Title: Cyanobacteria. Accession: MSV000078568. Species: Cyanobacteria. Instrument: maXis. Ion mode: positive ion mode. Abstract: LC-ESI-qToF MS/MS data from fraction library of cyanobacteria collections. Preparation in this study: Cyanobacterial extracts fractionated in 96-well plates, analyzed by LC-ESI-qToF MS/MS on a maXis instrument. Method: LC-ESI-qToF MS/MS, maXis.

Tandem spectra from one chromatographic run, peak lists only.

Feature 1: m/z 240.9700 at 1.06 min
162.9733; 100
180.9855; 27
164.9691; 12
152.9491; 7
148.0210; 7
168.9901; 7
198.9987; 6
217.8544; 6
188.9167; 6
164.9227; 6
208.9343; 6
223.0927; 6
107.9126; 6
163.9761; 6
202.0545; 5
150.0445; 5
215.1317; 5

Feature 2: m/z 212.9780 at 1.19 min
137.0006; 100
146.0070; 75
116.0047; 41
176.0094; 28
106.9998; 19
135.0501; 18
147.0062; 15
134.9774; 13
97.9936; 12
194.8341; 10
201.0657; 10
109.9436; 9
125.0102; 9
117.0005; 9
137.0303; 9
175.0469; 9
138.0036; 8
206.0136; 8
138.9950; 7
171.9464; 7
125.0600; 7
152.9919; 7
156.1001; 6
182.9302; 6
178.9409; 6
101.0015; 5

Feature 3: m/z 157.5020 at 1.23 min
146.0060; 100
116.0042; 66
137.0023; 62
106.9987; 50
97.9941; 45
138.0007; 23
107.9957; 14
118.0023; 11
117.0058; 11
108.9967; 10
136.9761; 10
137.0436; 9
116.9777; 9
145.9853; 9
120.9975; 9
136.9295; 9
113.9609; 8
139.0073; 8

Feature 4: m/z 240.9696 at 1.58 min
162.9735; 100
180.9851; 23
163.9780; 14
207.0353; 7
122.9577; 7
213.9666; 7
145.9830; 6
164.9707; 6
182.9781; 6
200.1168; 5
181.9889; 5
146.9993; 5
158.9277; 5

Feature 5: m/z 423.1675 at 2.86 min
421.1813; 100
241.0969; 44
379.1693; 43
239.0980; 39
101.0012; 35
211.0984; 30
405.1835; 30
406.1878; 29
349.1567; 28
381.0728; 26
237.1216; 26
377.3916; 24
345.0246; 21
420.2730; 21
177.1146; 21
182.0834; 21
251.1124; 21
267.0248; 21
351.2245; 21
181.0849; 20
198.1171; 19
229.0464; 19
244.0804; 19
345.1674; 19
383.1807; 19
385.1739; 19
163.0322; 19
171.0789; 19

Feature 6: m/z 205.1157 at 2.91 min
178.1212; 100
162.9739; 35
180.9839; 14
146.0742; 10
190.0669; 9
134.0321; 9
163.9802; 9
129.0369; 9
144.0374; 9
172.1924; 8
131.0860; 8
160.0358; 8
171.1079; 8
191.1060; 8
156.0634; 8
171.0376; 8
199.0007; 8
139.0777; 7
179.1226; 7
181.0692; 7
161.0973; 7
203.1058; 7
184.0724; 7
159.0757; 7
165.0280; 7
180.1308; 7
108.0494; 7
130.0379; 7

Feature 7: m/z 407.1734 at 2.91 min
405.1900; 100
331.1414; 40
198.0895; 39
197.0714; 28
145.0995; 27
342.1079; 27
221.0888; 26
360.1830; 26
140.0697; 25
256.0750; 25
337.1246; 25
141.0770; 25
177.1202; 25
260.0999; 25
392.1848; 25
179.0480; 24
195.1182; 24
205.1339; 24
283.1586; 24
261.1018; 24
344.1499; 24
345.2108; 24
179.1093; 23
189.1389; 23
195.0265; 23
209.0758; 23
332.1633; 23
389.1900; 23

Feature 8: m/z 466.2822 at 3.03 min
412.2847; 100
430.2946; 45
413.2892; 18
431.2980; 17
337.2523; 16
448.3069; 10
227.1440; 5
199.1505; 5
209.1333; 5
319.2421; 5
414.2910; 5
171.1218; 4
185.1306; 4
432.2988; 3
225.1633; 3
213.1638; 3
338.2581; 3
210.1449; 3
109.0989; 3
449.3121; 3
227.1792; 2
316.1939; 2
223.1508; 2
243.1726; 2
167.0644; 2
158.0807; 2
241.1933; 2
433.3090; 2

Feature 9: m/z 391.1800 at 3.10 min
389.1941; 100
371.1982; 15
329.1692; 14
327.1607; 13
207.1018; 12
373.1989; 12
357.2030; 11
227.1038; 11
208.1216; 10
193.0888; 10
311.2975; 9
203.1426; 9
233.0911; 9
123.1209; 9
150.0667; 9
277.2430; 9
163.1087; 9
177.0980; 9
218.1223; 9
256.0431; 9
273.0875; 9
285.1911; 9
312.0739; 9
340.0058; 9
95.0873; 9
201.0465; 9
268.1872; 9
293.1539; 8

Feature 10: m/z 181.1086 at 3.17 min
101.0028; 100
163.1136; 49
135.1171; 26
107.0858; 21
142.0388; 21
165.1258; 20
79.9084; 20
110.8476; 20
102.0042; 20
151.0367; 20
140.0184; 18
105.0817; 18
149.0551; 18
106.0713; 17
129.1595; 17
145.0689; 16
167.0053; 16
145.9834; 16
156.1362; 16
153.0609; 16
97.9654; 15
105.0675; 15
111.0467; 15
111.0782; 15
123.0866; 15
125.9660; 15
130.0066; 15
138.9773; 15

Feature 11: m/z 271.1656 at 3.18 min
190.0767; 100
180.0406; 99
172.0547; 85
218.1086; 82
231.0760; 81
174.1359; 79
225.0870; 78
202.0135; 76
236.0601; 72
253.1383; 72
180.0619; 69
181.1262; 68
143.0865; 66
160.0392; 66
193.1174; 66
207.0961; 66
255.1758; 66
123.1193; 63
213.0950; 63
249.0749; 63
191.7896; 60
131.0478; 59
151.0832; 59
194.9856; 59
121.1008; 57
136.9743; 57
155.0119; 57
155.1060; 57

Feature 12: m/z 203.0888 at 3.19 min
180.9835; 100
181.0242; 76
179.0618; 60
135.0387; 53
122.0374; 47
162.9769; 46
183.0914; 46
162.0436; 45
109.1030; 44
178.9911; 42
181.9946; 42
199.0265; 42
110.1070; 39
127.0535; 39
174.9953; 39
134.9777; 37
162.9161; 36
188.9916; 36
155.1036; 35
190.1038; 34
163.9718; 33

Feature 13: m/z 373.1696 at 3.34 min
371.1822; 100
293.1353; 53
226.9553; 42
255.1488; 42
371.1451; 40
357.2069; 38
332.3223; 36
297.0318; 34
297.9756; 34
201.0882; 32
259.9194; 32
292.2195; 32
107.0505; 32
316.1396; 32
291.1525; 31
151.0065; 30
113.0639; 29
194.1462; 29
337.1276; 29
125.0269; 29
131.0129; 29
235.0265; 29
315.1638; 29
358.1552; 29
147.0882; 28
243.0805; 28
202.0434; 28
333.2443; 28

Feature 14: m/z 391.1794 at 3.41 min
389.1912; 100
345.1709; 43
233.1209; 34
347.1840; 31
330.0736; 30
388.1730; 25
301.1810; 24
149.0203; 21
203.1083; 20
337.2373; 19
243.0971; 19
168.0965; 18
279.1736; 18
301.2235; 18
313.1872; 18
297.9586; 17
182.0975; 17
375.2148; 17
318.2021; 17
189.0893; 16
195.1012; 16
207.0234; 16
341.2320; 16
213.0880; 16
217.0946; 16
315.0933; 15
312.1298; 15
385.2170; 15

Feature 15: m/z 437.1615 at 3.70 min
435.2320; 100
349.1606; 23
147.0833; 23
234.1241; 20
324.1785; 20
213.9660; 18
285.0293; 15
385.1855; 15
361.1702; 15
235.1423; 14
167.0723; 14
273.0625; 14
375.1297; 14
140.9633; 13
218.0896; 13
247.1301; 13
303.1598; 13
307.0042; 13
377.2330; 13
193.0774; 13
287.0552; 13
331.1522; 13
371.1477; 12
135.0496; 12
219.1109; 12
265.1389; 12
291.1557; 12
295.1178; 12

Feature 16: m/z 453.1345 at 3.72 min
451.2270; 100
291.1215; 52
379.1442; 46
435.7751; 38
430.1732; 36
218.1040; 34
312.9453; 34
330.1489; 32
382.1645; 31
398.2042; 31
234.1210; 31
219.1059; 29
313.2270; 29
450.2266; 29
181.0873; 29
241.0863; 29
319.1534; 29
361.1378; 29
413.2719; 29
444.1934; 29
225.9160; 28
261.7862; 28
272.1405; 28
379.2139; 28
408.2365; 28
451.1782; 28
239.1666; 26
393.6941; 26

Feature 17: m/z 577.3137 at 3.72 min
499.1584; 100
500.1570; 72
255.0626; 65
277.0733; 60
361.0395; 56
209.0233; 55
249.1484; 53
149.1002; 50
299.0409; 50
501.2166; 48
243.1515; 47
363.7137; 46
437.1883; 46
461.3017; 46
437.2490; 45
428.2151; 42
353.1322; 41
365.0849; 41
550.8230; 41
225.0465; 40
360.2119; 40
305.1797; 39
362.8907; 39
398.8275; 39
533.1787; 39
575.2562; 39
253.0835; 37
357.2046; 37

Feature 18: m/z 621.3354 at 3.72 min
437.1986; 100
463.2475; 67
439.8970; 54
301.1574; 53
346.8598; 52
241.0678; 49
349.1277; 48
600.8075; 48
158.1579; 47
222.9678; 45
313.1777; 45
391.1729; 45
510.2016; 45
331.9519; 44
438.2167; 43
143.8314; 42
234.9865; 42
280.1155; 42
387.1088; 42
543.2001; 42
562.7344; 42
225.1181; 40
416.3209; 40
284.9249; 39
473.2590; 39

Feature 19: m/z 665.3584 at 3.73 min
437.1938; 100
438.2028; 77
331.1992; 49
453.1666; 33
496.1334; 29
620.7128; 26
460.9598; 26
288.9290; 25
352.9079; 24
594.9788; 24
599.3160; 23
662.1058; 23
235.0902; 22
235.1238; 22
367.1789; 22
365.1533; 22
451.8925; 22
462.0841; 22
480.9256; 22
567.6873; 22
662.3568; 22
533.1190; 21
553.1979; 21
331.1533; 20
534.0888; 20
588.7294; 20
155.0330; 20
291.9301; 19

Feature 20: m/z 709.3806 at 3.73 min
438.1953; 100
437.1957; 98
343.1528; 43
207.1032; 42
263.1724; 42
209.9737; 41
568.7972; 39
552.8329; 37
252.9886; 36
454.1795; 35
331.1871; 34
425.1120; 34
600.0274; 34
227.9483; 33
257.0750; 33
277.0766; 33
597.2864; 33
707.2921; 33
339.9168; 32
372.1907; 31
447.0371; 31
548.5837; 31
419.1351; 30
437.2675; 30
633.0701; 30
375.2796; 29
444.2605; 29
707.2352; 29

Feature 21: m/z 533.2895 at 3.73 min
239.1316; 100
489.1290; 98
374.0356; 92
283.1241; 91
374.8981; 91
377.1553; 91
450.8441; 91
517.3638; 91
531.3379; 91
381.1383; 89
358.1605; 87
136.9733; 85
136.9989; 85
223.1283; 85
453.1630; 85
463.1455; 85
515.2704; 83
216.9976; 81
263.1240; 81
188.1271; 79
423.2719; 75
315.1245; 74
471.2439; 70
144.9839; 68
286.9572; 68
375.1982; 68
387.1754; 68
531.2507; 68

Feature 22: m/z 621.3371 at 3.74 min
437.1937; 100
359.2181; 60
436.1035; 46
329.1556; 45
452.1678; 45
289.1761; 43
136.0852; 42
395.7619; 41
438.1981; 41
574.1488; 41
531.0400; 40
513.5422; 39
238.1112; 39
351.1534; 38
388.0139; 38
407.2162; 37
573.1522; 37
581.8843; 36
431.2181; 35
233.0993; 34
288.9268; 34
226.9494; 34
247.0580; 34
144.9744; 33
254.0278; 32
598.3035; 32
103.0552; 31
314.1752; 31

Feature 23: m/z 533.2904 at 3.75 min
531.3565; 100
457.2083; 95
167.0273; 88
245.0667; 88
254.1262; 83
261.1621; 78
446.7807; 77
378.1106; 75
402.8313; 75
514.2820; 71
271.0717; 69
399.4200; 69
512.9788; 68
259.0761; 66
269.1129; 66
391.3684; 66
431.2843; 66
257.0432; 65
427.9107; 63
327.1119; 62
359.2121; 62
489.1820; 62
174.0271; 60
331.2021; 60
418.1542; 60
511.4341; 60
297.8826; 58
453.2728; 58

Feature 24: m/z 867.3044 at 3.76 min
453.1674; 100
454.1700; 38
455.1709; 13
437.1909; 9
438.1931; 5
453.2797; 4
331.1876; 4
453.8448; 4
451.2036; 4
247.0987; 4
528.1278; 4
225.0377; 3
396.0865; 3
757.0466; 3
452.5063; 3
224.1371; 3
456.1664; 3
258.1226; 3
623.5471; 3
407.1279; 3
493.9333; 3
440.1101; 3
497.2156; 3
532.3293; 3
665.0483; 3
725.3362; 3
751.8926; 3
195.0954; 3

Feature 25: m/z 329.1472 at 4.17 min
230.9718; 100
267.0737; 100
306.1265; 95
102.0921; 91
174.0325; 91
327.1709; 91
287.1330; 86
305.1177; 86
283.0309; 83
145.0657; 81
311.1252; 79
304.9231; 78
91.0552; 76
149.0567; 76
203.9145; 76
298.9279; 74
187.9964; 72
277.1467; 72
327.2228; 72
110.1024; 71
145.0968; 69
306.6977; 69
286.2738; 67
161.0970; 66
249.1526; 66
308.9705; 62
249.0955; 60
267.2591; 60

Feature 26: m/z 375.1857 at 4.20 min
373.1962; 100
329.1754; 89
255.2321; 30
319.1939; 26
147.0500; 22
199.1206; 22
293.2076; 21
196.1063; 20
209.1191; 20
273.1931; 20
313.1685; 19
315.2353; 19
330.1774; 19
370.1873; 19
175.0750; 19
155.1154; 19
192.1115; 18
222.1279; 18
226.0755; 18
327.9341; 18
105.0692; 18
155.0907; 18
257.0760; 18
297.1870; 18
243.1835; 17
263.1238; 17
332.1890; 17
337.1711; 17

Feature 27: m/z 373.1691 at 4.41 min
371.1824; 100
295.1693; 71
191.1010; 69
227.1030; 57
287.1442; 57
257.1594; 56
184.1078; 53
243.1870; 53
320.1478; 51
329.1356; 49
293.2126; 48
220.9384; 45
273.2264; 45
350.1491; 45
164.9210; 43
249.0744; 42
297.1771; 42
135.0988; 41
289.1844; 41
183.1129; 39
199.1415; 39
231.0362; 39
233.1187; 38
292.9360; 38
303.0197; 38
363.2946; 38
302.9331; 37
48.9535; 36

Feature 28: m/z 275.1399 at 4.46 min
273.1471; 100
220.0435; 29
237.1313; 26
235.9347; 25
196.1487; 25
165.1283; 25
162.9722; 24
215.9891; 23
140.1055; 22
178.0676; 22
180.0565; 22
230.0879; 21
98.9882; 21
121.0657; 21
195.0883; 21
134.9349; 20
198.0062; 20
251.0760; 20
109.0989; 19
145.1000; 19
189.1286; 19
215.0280; 19
228.9210; 18
229.9973; 18
140.9574; 18
211.0261; 18
265.0207; 18
273.1129; 17

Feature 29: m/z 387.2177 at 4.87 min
327.9259; 100
349.1788; 99
345.1674; 89
346.1639; 75
210.8942; 72
233.9108; 71
264.9313; 69
385.2283; 69
220.9339; 64
369.2452; 63
226.9457; 61
227.8879; 61
385.2743; 60
173.0906; 57
348.0286; 57
356.9119; 57
346.0602; 55
371.1748; 55
289.9413; 53
303.9645; 53
303.1914; 52
211.0618; 51
326.3963; 51
329.0331; 51
128.9544; 49
207.1114; 47
352.3517; 47
367.1414; 47

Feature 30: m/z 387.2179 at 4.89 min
226.0982; 100
292.6786; 100
255.1515; 90
367.2482; 87
286.1287; 86
180.9075; 84
258.0584; 84
107.0495; 82
203.1076; 79
236.1315; 79
383.6760; 79
357.2045; 77
203.1388; 74
288.9799; 74
385.2396; 74
205.0799; 73
343.1422; 73
195.0976; 71
261.1072; 71
136.9749; 69
149.0947; 69
193.1542; 69
309.1905; 68
355.1173; 68
385.2088; 68
165.0243; 66
196.8860; 63
289.9040; 63

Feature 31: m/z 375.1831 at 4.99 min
329.1758; 100
233.1157; 90
291.9634; 78
373.2014; 78
289.1747; 73
234.0106; 60
227.9023; 59
305.1339; 57
288.1577; 56
250.1474; 55
298.8683; 55
129.0693; 54
167.0648; 54
318.2009; 54
330.1846; 54
328.1557; 52
349.0997; 52
360.0605; 52
255.1031; 51
359.2152; 51
193.0829; 50
237.9199; 50
331.1937; 50
350.8918; 50
137.0607; 49
143.0725; 49
188.1097; 49
317.1795; 48

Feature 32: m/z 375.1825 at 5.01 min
373.2031; 100
193.0873; 55
281.0948; 53
232.0680; 50
108.9413; 45
253.1524; 45
89.0291; 43
272.0676; 43
360.2456; 43
205.0884; 42
295.2160; 42
348.2133; 42
357.2080; 42
372.1811; 42
139.0738; 42
342.2168; 42
313.8889; 41
108.0521; 40
115.0539; 39
153.0391; 39
287.1521; 38
357.1792; 38
360.1512; 37
264.1345; 37
188.0333; 36
214.9089; 36
316.2093; 36
332.1907; 36

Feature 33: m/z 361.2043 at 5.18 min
359.2183; 100
221.9874; 12
352.8251; 12
289.9100; 11
214.0317; 11
158.9652; 10
315.3747; 10
282.8957; 10
318.9395; 10
333.2977; 10
226.9480; 10
145.9500; 9
339.6925; 9
225.0306; 9
285.2332; 9
309.1091; 9
359.2617; 9
131.0822; 9
197.0921; 9
294.1775; 9
305.2451; 9
205.0798; 8
210.0564; 8
258.0066; 8
284.8570; 8
286.3096; 8
337.1521; 8
145.0667; 8

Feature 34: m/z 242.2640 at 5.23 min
162.9743; 100
180.9879; 73
168.8312; 43
184.0897; 43
119.0862; 41
165.1031; 41
235.1779; 41
105.0045; 39
129.0693; 39
151.0394; 39
114.9621; 37
172.0576; 37
180.0730; 37
232.0787; 37
160.1148; 34
161.0073; 34
223.1749; 33
164.0616; 33
192.0188; 33
135.0854; 32
160.9871; 32
198.9514; 32
163.9775; 30
190.0222; 30

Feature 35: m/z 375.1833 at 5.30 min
329.1734; 100
373.1985; 85
301.1744; 15
358.2041; 13
159.0784; 12
330.1755; 12
357.2067; 10
300.1664; 9
187.0722; 8
199.8988; 7
194.1313; 7
188.0255; 6
218.0918; 6
267.1738; 6
289.1421; 6
332.9352; 6
368.1790; 6
149.0970; 6
199.1090; 6
134.9979; 6
193.0861; 6
229.1210; 6
174.9331; 6
273.1474; 6
317.1483; 6
332.1732; 6
262.1499; 6
315.1934; 6

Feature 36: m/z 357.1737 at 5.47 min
288.9240; 100
313.1835; 72
272.9746; 50
355.1870; 48
256.1757; 46
275.1553; 45
350.2292; 44
317.0914; 43
290.0968; 41
161.0909; 41
344.0934; 41
353.2411; 40
100.0764; 39
210.1202; 37
218.0711; 37
243.1324; 37
289.1477; 35
129.0740; 34
329.2530; 34
135.0047; 34
220.9337; 34
320.0533; 34
331.1982; 34
337.2806; 34
218.9177; 33
292.1134; 33
352.1832; 33
153.0910; 32

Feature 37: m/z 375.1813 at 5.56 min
261.1089; 100
373.1997; 64
357.2025; 55
262.1119; 37
329.1743; 31
287.1272; 30
235.1290; 29
331.1899; 27
230.1329; 26
109.9764; 26
122.0582; 25
152.0803; 25
345.7204; 25
290.1553; 24
194.1297; 23
323.1409; 23
115.0394; 22
226.1375; 22
233.1251; 22
305.1458; 22
349.1437; 22
234.1171; 22
257.9790; 21
223.1314; 21
229.1209; 21
274.9846; 20
277.1468; 20
189.0341; 20

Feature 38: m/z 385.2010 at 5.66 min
299.1106; 100
141.0219; 98
198.1589; 95
229.0901; 95
323.2162; 95
247.1522; 86
323.1268; 84
310.8308; 82
319.2268; 82
187.1077; 80
238.1145; 80
367.2571; 80
383.2773; 80
214.9158; 79
311.1888; 77
378.2629; 77
382.2789; 77
367.2147; 75
137.8826; 70
281.1095; 70
309.9194; 70
135.0838; 68
164.9301; 68
344.1020; 68
359.1680; 68
100.0768; 66
358.1769; 66
119.0824; 62

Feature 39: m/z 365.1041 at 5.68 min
363.2510; 100
345.2085; 25
362.2365; 24
363.2068; 22
171.1160; 20
204.1076; 18
229.1339; 18
323.1270; 18
128.0660; 17
291.2413; 17
161.0790; 16
319.0907; 16
159.1177; 16
147.0757; 15
197.1352; 15
163.0142; 15
215.1476; 15
245.1575; 15
299.2032; 15
327.1635; 15
265.2010; 15
318.8668; 15
327.2214; 15
243.0947; 14
363.3208; 14
200.1209; 14
327.1887; 14
346.2493; 14

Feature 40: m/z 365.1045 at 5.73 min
363.2538; 100
226.9536; 42
117.0693; 27
287.3453; 23
336.0218; 23
187.1456; 23
217.0473; 23
332.2028; 23
299.1982; 22
161.0130; 21
310.0767; 21
155.0771; 21
329.2680; 21
93.0790; 20
167.0500; 20
254.1928; 20
158.0124; 20
251.0929; 20
289.2407; 20
158.9675; 19
243.0988; 19
279.1941; 19
300.2041; 19
302.2293; 19
149.0560; 18
302.0563; 18
325.9115; 18
194.0653; 18

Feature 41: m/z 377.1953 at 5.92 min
189.0888; 100
275.1615; 63
359.2220; 58
303.1548; 48
375.2178; 34
360.2286; 22
304.1572; 21
190.0908; 20
375.2602; 18
203.1426; 16
279.1571; 16
179.1047; 15
236.1400; 15
204.1137; 15
285.0943; 15
233.1639; 14
361.2318; 14
168.0964; 13
294.2275; 13
248.1203; 13
343.2290; 13
137.0548; 13
149.1034; 13
290.1815; 13
193.1364; 12
194.1286; 12
277.1674; 12
273.1440; 12

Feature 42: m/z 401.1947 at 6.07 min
301.1423; 100
218.1262; 80
189.0924; 51
380.1926; 43
273.1433; 41
321.9907; 40
398.2454; 40
195.0258; 37
228.0567; 36
276.1243; 35
340.1345; 35
352.8569; 35
97.0524; 34
139.0323; 34
325.1939; 34
325.9731; 34
329.0555; 34
143.1804; 33
177.0931; 32
228.1439; 32
247.1366; 32
269.1489; 31
355.1744; 31
362.1799; 31
235.1028; 30
336.1244; 30
399.2776; 30
358.1469; 29

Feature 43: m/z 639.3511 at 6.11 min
335.1217; 100
363.2414; 98
301.1478; 95
359.2190; 78
505.4065; 71
534.8231; 65
142.0563; 60
414.2385; 59
249.2179; 56
283.0276; 56
571.3517; 56
183.1064; 55
320.0971; 55
392.8592; 54
114.0768; 50
261.1110; 50
461.7741; 50
263.1729; 49
358.2070; 49
389.1606; 49
397.0469; 49
405.2045; 49
553.3099; 49
608.7579; 49
251.1219; 48
333.2085; 48
429.2630; 48
432.2369; 48

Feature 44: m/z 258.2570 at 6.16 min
256.2699; 100
256.3025; 72
170.0595; 54
179.9614; 46
144.0051; 44
173.1300; 39
240.2682; 39
110.8482; 35
237.9882; 32
181.9529; 31

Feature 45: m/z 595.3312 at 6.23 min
592.6047; 100
341.1396; 86
593.3588; 86
155.0793; 84
470.2433; 83
315.1068; 81
332.9497; 79
368.8932; 79
180.0759; 78
321.1615; 78
184.1035; 73
279.1238; 73
317.2261; 73
317.1210; 71
384.2293; 71
514.0573; 71
576.4123; 70
186.0793; 68
345.0908; 68
489.7287; 68
271.1728; 67
300.2326; 67
566.3622; 67
125.0570; 65
575.1328; 65
287.1188; 63
288.9356; 62
520.1295; 60

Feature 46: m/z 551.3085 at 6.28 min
425.2122; 100
465.2485; 74
125.0436; 72
303.1605; 67
340.1993; 67
514.2782; 67
119.9107; 65
210.1173; 65
247.1106; 65
150.0338; 63
349.3843; 62
465.8779; 62
183.1085; 61
245.0878; 60
318.1765; 60
548.4053; 60
487.8896; 59
494.1550; 59
549.3262; 59
232.1041; 57
336.6596; 57
271.1512; 56
186.0829; 55
287.1524; 55
381.1346; 55
435.1569; 55
498.2728; 55
531.7473; 55

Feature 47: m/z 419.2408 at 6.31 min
221.1150; 100
219.0932; 93
275.1240; 88
333.1676; 78
159.1215; 74
319.1535; 74
221.0814; 69
253.0604; 68
103.1046; 66
417.2143; 66
187.0550; 62
212.0712; 62
142.0651; 61
331.1447; 61
109.1303; 60
417.1533; 59
293.1306; 58
179.0676; 55
233.1130; 55
386.2280; 54
220.0941; 53
401.2363; 53
251.1049; 52
314.9189; 52
351.9323; 52
371.1928; 52
231.9089; 51
289.1819; 51

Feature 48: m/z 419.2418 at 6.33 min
333.1681; 100
291.1175; 48
276.0507; 39
315.1775; 39
383.1614; 39
359.2278; 37
385.2325; 37
193.0628; 36
378.9083; 36
205.0831; 34
222.1273; 34
393.2131; 34
235.1264; 33
243.8560; 33
335.1354; 33
219.1050; 33
259.1718; 33
290.2088; 33
383.2276; 32
320.1710; 31
332.1660; 31
355.2183; 31
220.9338; 30
264.1220; 30
403.2351; 30
155.0967; 30
311.1352; 29
331.1477; 29

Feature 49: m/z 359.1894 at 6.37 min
357.2043; 100
357.1597; 56
166.0992; 55
357.2606; 53
279.1922; 51
147.0531; 40
288.9208; 39
201.1324; 37
337.8906; 37
317.2149; 34
285.1526; 33
220.9400; 32
230.8859; 31
246.1228; 31
177.1001; 30
231.1036; 30
163.0107; 29
241.0824; 29
235.9841; 28
263.1167; 28
315.2016; 28
175.1486; 27
179.1316; 27
327.2371; 27
125.0924; 27
143.0797; 27
169.1028; 27
173.0037; 27

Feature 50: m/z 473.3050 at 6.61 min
361.2340; 100
288.9193; 95
289.1391; 86
249.1140; 69
471.2627; 69
382.0333; 66
428.2371; 63
194.1235; 61
140.0639; 60
228.0384; 60
245.1258; 60
307.7405; 60
360.8853; 60
175.1098; 59
450.3305; 59
176.1487; 58
251.0681; 58
349.1508; 58
387.2418; 58
428.1746; 58
353.0134; 57
383.1581; 57
403.2638; 57
187.1102; 55
261.9023; 55
439.3228; 55
393.1546; 54
426.8876; 54

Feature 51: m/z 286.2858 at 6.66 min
284.2920; 100
268.3042; 77
206.9972; 42
250.0351; 42
105.0069; 42
188.1705; 41
191.0337; 36
270.8557; 36
179.0818; 36
278.7356; 35
284.2310; 35
195.0257; 32
150.1000; 31
